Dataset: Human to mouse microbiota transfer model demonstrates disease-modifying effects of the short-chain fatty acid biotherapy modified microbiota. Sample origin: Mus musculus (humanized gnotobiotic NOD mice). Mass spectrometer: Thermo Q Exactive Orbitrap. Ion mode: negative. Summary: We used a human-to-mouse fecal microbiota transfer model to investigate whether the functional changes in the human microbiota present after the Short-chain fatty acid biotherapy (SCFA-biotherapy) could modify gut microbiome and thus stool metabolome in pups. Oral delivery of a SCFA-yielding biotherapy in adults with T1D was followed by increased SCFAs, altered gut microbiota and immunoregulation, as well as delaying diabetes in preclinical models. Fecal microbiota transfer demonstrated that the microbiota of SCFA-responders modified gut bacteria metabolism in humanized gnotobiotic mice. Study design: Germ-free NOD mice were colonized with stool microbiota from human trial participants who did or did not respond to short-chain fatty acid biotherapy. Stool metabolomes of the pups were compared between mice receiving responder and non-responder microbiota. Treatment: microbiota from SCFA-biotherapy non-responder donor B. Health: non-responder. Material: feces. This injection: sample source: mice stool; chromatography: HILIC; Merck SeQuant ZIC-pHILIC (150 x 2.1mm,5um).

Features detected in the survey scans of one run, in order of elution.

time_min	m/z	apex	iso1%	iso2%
14.09	341.134	4.1e5	-	-
14.09	223.025	3.1e5	-	-
14.10	243.018	9.4e5	-	-
14.10	203.056	5.7e5	-	-
14.10	343.150	3.2e5	-	-
14.12	202.036	9.6e5	-	-
14.12	129.019	8.4e5	-	-
14.12	222.098	8.3e5	-	-
14.12	190.051	5.0e5	-	-
14.12	161.999	2.8e5	-	-
14.12	234.098	2.7e5	-	-
14.13	313.056	5.3e5	-	-
14.13	185.057	5.1e5	-	-
14.13	325.115	4.1e5	-	-
14.15	209.066	5.5e5	-	-
14.15	225.049	3.6e5	-	-
14.16	191.020	1.6e6	-	-
14.16	275.089	1.2e6	-	-
14.16	217.119	4.9e5	-	-
14.16	235.046	4.2e5	-	-
14.18	306.092	1.3e6	18	-
14.18	472.158	6.7e5	-	-
14.18	261.109	5.4e5	-	-
14.18	295.130	3.9e5	-	-
14.18	158.046	3.3e5	-	-
14.19	248.077	1.0e6	-	-
14.19	547.187	3.5e5	-	-
14.21	281.126	1.7e6	12	-
14.21	202.083	4.7e5	-	-
14.22	207.992	1.1e6	-	-
14.22	124.040	1.1e6	-	-
14.22	288.121	1.0e6	-	-
14.22	335.146	5.4e5	-	-
14.24	319.115	4.0e5	-	-
14.24	329.030	2.7e5	-	-
14.25	311.122	7.4e5	-	-
14.25	286.092	5.7e5	-	-
14.25	866.269	3.7e5	-	-
14.25	387.152	3.6e5	-	-
14.25	331.150	3.2e5	-	-
14.25	314.087	2.6e5	-	-
14.27	269.114	7.4e5	-	-
14.27	401.120	3.0e5	-	-
14.27	414.162	2.6e5	-	-
14.28	245.043	5.9e5	-	-
14.28	275.054	3.2e5	-	-
14.28	412.091	3.0e5	-	-
14.28	424.184	2.7e5	-	-
14.30	320.044	6.4e5	-	-
14.30	157.014	5.7e5	-	-
14.30	220.061	3.3e5	-	-
14.30	485.150	3.2e5	-	-
14.30	399.152	2.7e5	-	-
14.31	509.093	5.6e5	-	-
14.31	329.103	4.8e5	-	-
14.31	377.168	3.9e5	-	-
14.33	96.970	2.0e6	-	-
14.33	98.967	8.0e5	-	-
14.33	274.128	6.3e5	-	-
14.33	392.194	4.1e5	-	-
14.33	294.102	3.9e5	-	-
14.34	415.172	9.6e5	-	-
14.34	321.095	3.3e5	-	-
14.34	449.130	3.1e5	-	-
14.36	487.305	1.4e6	29	37
14.36	256.082	2.9e5	-	-
14.38	94.981	2.4e6	-	-
14.38	289.070	7.6e5	-	-
14.38	428.166	3.3e5	-	-
14.39	328.090	2.3e6	-	-
14.39	258.071	1.1e6	-	-
14.39	250.039	4.0e5	-	-
14.39	146.065	3.3e5	-	-
14.41	246.061	7.8e5	-	-
14.41	253.093	6.7e5	-	-
14.41	357.142	3.6e5	-	-
14.41	237.124	3.3e5	-	-
14.41	171.030	2.9e5	-	-
14.41	377.085	2.8e5	-	-
14.42	341.109	2.2e6	-	-
14.42	187.025	4.3e5	-	-
14.42	365.107	4.0e5	-	-
14.42	291.069	3.3e5	-	-
14.42	277.140	2.6e5	-	-
14.44	230.067	1.6e6	-	-
14.44	231.062	5.6e5	-	-
14.44	256.094	5.4e5	-	-
14.44	131.046	4.9e5	-	-
14.44	201.124	4.7e5	-	-
14.44	382.198	2.9e5	-	-
14.44	932.792	2.8e5	-	-
14.44	350.109	2.6e5	-	-
14.45	144.067	1.0e6	-	-
14.45	182.057	4.4e5	-	-
14.45	314.055	4.4e5	-	-
14.45	460.168	3.8e5	-	-
14.45	470.148	3.8e5	-	-
14.45	237.007	3.1e5	-	-
14.45	381.082	2.7e5	-	-
14.47	390.076	6.8e5	-	-
14.47	173.045	5.1e5	-	-
14.47	170.046	4.8e5	-	-
14.47	342.112	3.6e5	-	-
14.47	464.215	3.5e5	-	-
14.47	247.130	3.2e5	-	-
14.47	254.078	3.0e5	-	-
14.47	347.146	2.6e5	-	-
14.48	112.051	3.4e5	-	-
14.48	119.054	2.6e5	-	-
14.50	249.097	1.8e6	-	-
14.50	89.024	1.4e6	-	-
14.50	430.158	7.6e5	-	-
14.50	395.051	4.0e5	-	-
14.50	267.029	3.5e5	-	-
14.50	998.310	2.9e5	-	-
14.50	474.182	2.6e5	-	-
14.50	288.071	2.6e5	-	-
14.51	266.088	1.6e6	14	-
14.51	216.051	1.3e6	-	-
14.51	255.051	1.1e6	-	-
14.51	260.077	8.5e5	-	-
14.51	194.032	6.0e5	-	-
14.51	315.072	5.2e5	-	-
14.51	296.076	5.0e5	-	-
14.51	123.061	4.7e5	-	-
14.51	261.073	4.0e5	-	-
14.51	932.290	3.1e5	-	-
14.53	165.019	2.3e6	11	-
14.53	155.065	5.9e5	-	-
14.53	121.029	5.7e5	-	-
14.53	209.104	4.4e5	-	-
14.53	455.236	4.2e5	-	-
14.53	404.178	4.1e5	-	-
14.53	416.175	3.5e5	-	-
14.53	197.022	2.7e5	-	-
14.54	396.148	3.4e5	-	-
14.54	309.083	2.9e5	-	-
14.56	205.072	1.2e6	-	-
14.56	374.167	9.2e5	-	-
14.56	278.088	8.1e5	-	-
14.56	228.051	4.7e5	-	-
14.56	408.150	4.2e5	-	-
14.56	225.061	3.9e5	-	-
14.57	89.024	1.9e6	-	-
14.57	311.056	9.4e5	-	-
14.57	226.083	4.5e5	-	-
14.57	163.073	3.1e5	-	-
14.57	215.022	2.9e5	-	-
14.57	167.035	2.7e5	-	-
14.59	227.023	4.7e5	-	-
14.59	210.040	3.9e5	-	-
14.59	368.098	3.0e5	-	-
14.60	196.028	5.4e5	-	-
14.60	309.109	4.2e5	-	-
14.60	359.119	2.9e5	-	-
14.60	360.093	2.6e5	-	-
14.60	251.041	2.6e5	-	-
14.62	314.136	1.9e6	-	-
14.62	417.161	4.5e5	-	-
14.62	425.167	4.1e5	-	-
14.62	501.596	2.7e5	-	-
14.63	164.072	1.8e6	16	-
14.63	239.077	9.3e5	-	-
14.63	87.009	3.5e5	-	-
14.63	388.173	2.7e5	-	-
14.63	344.111	2.6e5	-	-
14.65	270.061	1.0e6	-	-
14.65	277.056	3.7e5	-	-
14.66	206.057	1.0e6	-	-
14.66	285.028	1.0e6	-	-
14.66	244.082	8.9e5	-	-
14.66	259.013	6.7e5	-	-
14.66	447.173	3.8e5	-	-
14.66	392.118	3.7e5	-	-
14.66	467.139	3.4e5	-	-
14.66	403.146	2.9e5	-	-
14.66	268.013	2.8e5	-	-
14.68	243.062	7.8e5	-	-
14.68	501.095	5.0e5	-	-
14.68	279.018	3.9e5	-	-
14.68	448.155	3.5e5	-	-
14.69	89.024	1.6e6	-	-
14.69	202.083	1.3e6	-	-
14.69	223.109	6.7e5	-	-
14.69	146.030	5.6e5	-	-
14.69	161.056	3.5e5	-	-
14.71	94.980	2.7e6	-	-
14.71	200.056	1.4e6	-	-
14.71	271.129	5.2e5	-	-
14.71	174.077	4.7e5	-	-
14.73	446.177	5.6e5	-	-
14.73	295.092	3.2e5	-	-
14.74	187.109	1.8e6	11	-
14.74	146.026	1.2e6	-	-
14.74	222.992	8.3e5	-	-
14.74	331.126	4.4e5	-	-
14.74	431.118	3.0e5	-	-
14.74	307.067	2.8e5	-	-
14.74	333.728	2.6e5	-	-
14.76	173.057	1.6e6	-	-
14.76	241.036	1.3e6	-	-
14.76	316.069	3.7e5	-	-
14.76	1003.194	2.7e5	-	-
14.76	201.088	2.6e5	-	-
14.77	315.131	2.6e6	14	-
14.77	299.041	7.6e5	-	-
14.77	247.046	5.0e5	-	-
14.77	155.035	2.8e5	-	-
14.79	416.119	4.2e5	-	-
14.79	462.185	3.0e5	-	-
14.80	326.109	1.0e6	-	-
14.80	259.082	6.9e5	-	-
14.80	411.162	3.9e5	-	-
14.80	204.088	3.6e5	-	-
14.82	92.047	3.2e5	-	-
14.82	299.079	2.8e5	-	-
14.83	286.060	2.2e6	10	-
14.83	146.055	1.4e6	-	-
14.83	146.061	9.8e5	-	-
14.83	290.070	8.5e5	-	-
14.83	222.044	8.5e5	-	-
14.83	208.020	5.6e5	-	-
14.83	270.109	3.5e5	-	-
14.83	331.046	3.3e5	-	-
14.83	431.176	2.8e5	-	-
14.83	451.158	2.6e5	-	-
14.83	346.112	2.6e5	-	-
14.85	152.060	2.2e6	-	-
14.85	146.034	2.0e6	-	-
14.85	234.062	1.8e6	-	-
14.85	419.131	1.2e6	24	-
14.85	348.091	7.4e5	-	-
14.85	181.014	6.2e5	-	-
14.85	129.039	6.2e5	-	-
14.85	300.049	5.4e5	-	-
14.85	312.120	4.9e5	-	-
14.85	245.078	4.3e5	-	-
14.85	272.125	4.2e5	-	-
14.85	319.066	3.9e5	-	-
14.85	526.101	3.2e5	-	-
14.85	329.087	3.1e5	-	-
14.85	137.024	3.0e5	-	-
14.85	347.120	3.0e5	-	-
14.85	368.119	2.6e5	-	-
14.85	471.184	2.6e5	-	-
14.86	315.081	2.7e6	-	-
14.86	265.083	1.1e6	-	-
14.86	276.072	9.1e5	-	-
14.86	357.104	5.8e5	-	-
14.86	271.058	5.2e5	-	-
14.86	288.081	4.9e5	-	-
14.86	184.061	4.8e5	-	-
14.86	297.083	3.5e5	-	-
14.86	251.056	3.0e5	-	-
14.86	317.135	2.6e5	-	-
14.88	232.046	2.1e6	-	-
14.88	202.003	1.4e6	-	-
14.88	273.061	1.3e6	-	-
14.88	147.043	1.0e6	-	-
14.88	257.125	6.8e5	-	-
14.88	153.055	4.9e5	-	-
14.88	280.092	4.6e5	-	-
14.88	371.157	3.4e5	-	-
14.88	337.062	3.3e5	-	-
14.88	209.045	3.2e5	-	-
14.88	484.167	2.8e5	-	-
14.88	472.164	2.6e5	-	-
14.89	150.023	1.6e6	-	-
14.89	184.001	9.0e5	-	-
14.89	244.046	7.0e5	-	-
14.89	445.157	6.1e5	-	-
14.89	297.146	6.0e5	-	-
14.89	219.051	5.4e5	-	-
14.89	330.096	4.2e5	-	-
14.89	186.026	4.1e5	-	-
14.89	457.156	2.9e5	-	-
14.89	317.087	2.8e5	-	-
14.89	222.076	2.7e5	-	-
14.91	335.146	1.2e6	-	-
14.91	487.173	3.5e5	-	-
14.91	401.120	3.0e5	-	-
14.91	459.173	3.0e5	-	-
14.91	316.085	2.8e5	-	-
14.92	224.067	1.6e6	11	-
14.92	146.058	1.6e6	-	-
14.92	146.036	1.3e6	-	-
14.92	146.069	1.1e6	-	-
14.92	349.161	5.5e5	-	-
14.92	305.107	4.0e5	-	-
14.92	488.161	3.8e5	-	-
14.94	146.065	1.8e6	-	-
14.94	241.002	1.0e6	-	-
14.94	325.035	7.8e5	-	-
14.94	290.088	7.3e5	-	-
14.94	314.099	3.6e5	-	-
14.94	174.011	3.5e5	-	-
14.94	418.193	3.4e5	-	-
14.94	263.040	2.8e5	-	-
14.94	435.114	2.7e5	-	-
14.95	303.072	2.1e6	18	-
14.95	340.125	1.5e6	-	-
14.95	290.045	4.1e5	-	-
14.95	464.215	3.7e5	-	-
14.97	301.053	1.0e6	-	-
14.97	280.106	7.9e5	-	-
14.97	301.079	5.1e5	-	-
14.97	188.068	4.2e5	-	-
14.97	254.034	3.4e5	-	-
14.98	176.045	8.1e5	-	-
14.98	306.119	6.8e5	-	-
14.98	430.230	6.0e5	-	-
14.98	286.106	5.0e5	-	-
14.98	174.070	3.9e5	-	-
14.98	347.122	3.8e5	-	-
14.98	298.105	3.0e5	-	-
15.00	308.099	1.6e6	-	-
15.00	174.056	5.7e5	-	-
15.00	149.045	4.6e5	-	-
15.00	126.056	4.4e5	-	-
15.00	240.077	4.0e5	-	-
15.00	174.028	3.8e5	-	-
15.00	456.250	3.1e5	-	-
15.01	188.104	7.1e5	-	-
15.01	355.150	6.2e5	-	-
15.01	329.134	3.5e5	-	-
15.03	89.024	1.8e6	-	-
15.03	131.035	1.7e6	-	-
15.03	391.172	7.0e5	-	-
15.03	293.123	6.3e5	-	-
15.03	127.051	6.2e5	-	-
15.03	389.167	4.1e5	-	-
15.03	94.030	3.6e5	-	-
15.03	248.023	3.3e5	-	-
15.03	296.161	2.8e5	-	-
15.04	152.072	1.0e6	-	-
15.04	229.035	7.7e5	-	-
15.04	167.044	6.9e5	-	-
15.04	144.078	6.6e5	-	-
15.04	173.093	6.2e5	-	-
15.04	283.105	4.4e5	-	-
15.06	223.028	1.4e6	-	-
15.06	199.025	1.1e6	-	-
15.06	451.193	7.7e5	-	-
15.06	263.060	7.4e5	-	-
15.06	196.061	7.3e5	-	-
15.06	269.089	7.2e5	-	-
15.06	346.127	5.0e5	-	-
15.06	313.114	3.5e5	-	-
15.06	174.061	3.0e5	-	-
15.06	156.030	2.9e5	-	-
15.06	325.125	2.9e5	-	-
15.07	124.040	2.2e6	-	-
15.07	119.035	1.4e6	-	-
15.07	142.051	7.9e5	-	-
15.07	180.059	4.5e5	-	-
15.07	277.104	4.3e5	-	-
15.07	196.023	2.9e5	-	-
15.09	101.024	1.6e6	-	-
15.09	360.065	5.1e5	-	-
15.09	291.120	4.7e5	-	-
15.09	153.017	2.9e5	-	-
15.09	231.062	2.6e5	-	-
15.10	160.061	1.3e6	-	-
15.10	141.017	6.3e5	-	-
15.10	403.146	3.7e5	-	-
15.10	430.193	3.4e5	-	-
15.10	162.049	2.9e5	-	-
15.10	382.135	2.8e5	-	-
15.12	260.125	2.7e6	12	-
15.12	113.024	1.9e6	8	-
15.12	143.035	1.3e6	-	-
15.12	378.104	6.2e5	-	-
15.12	357.142	5.1e5	-	-
15.12	312.094	3.3e5	-	-
15.12	423.119	3.3e5	-	-
15.12	270.074	2.9e5	-	-
15.14	245.067	9.1e5	-	-
15.14	359.120	5.1e5	-	-
15.14	213.040	4.7e5	-	-
15.14	314.087	4.2e5	-	-
15.14	87.009	3.7e5	-	-
15.14	261.073	2.9e5	-	-
15.14	313.152	2.7e5	-	-
15.15	310.068	3.5e5	-	-
15.15	338.089	2.7e5	-	-
15.17	405.115	6.4e5	24	-
15.17	401.157	3.6e5	-	-
15.17	375.171	2.7e5	-	-
15.17	356.120	2.6e5	-	-
15.18	236.077	9.0e5	-	-
15.18	373.160	8.8e5	-	-
15.18	413.108	3.6e5	-	-
15.18	401.129	2.7e5	-	-
15.20	145.051	5.5e5	-	-
15.20	474.146	2.7e5	-	-
15.21	451.167	2.9e5	-	-
15.23	265.056	1.1e6	-	-
15.23	247.093	1.1e6	-	-
15.23	187.988	5.4e5	-	-
15.23	340.109	4.2e5	-	-
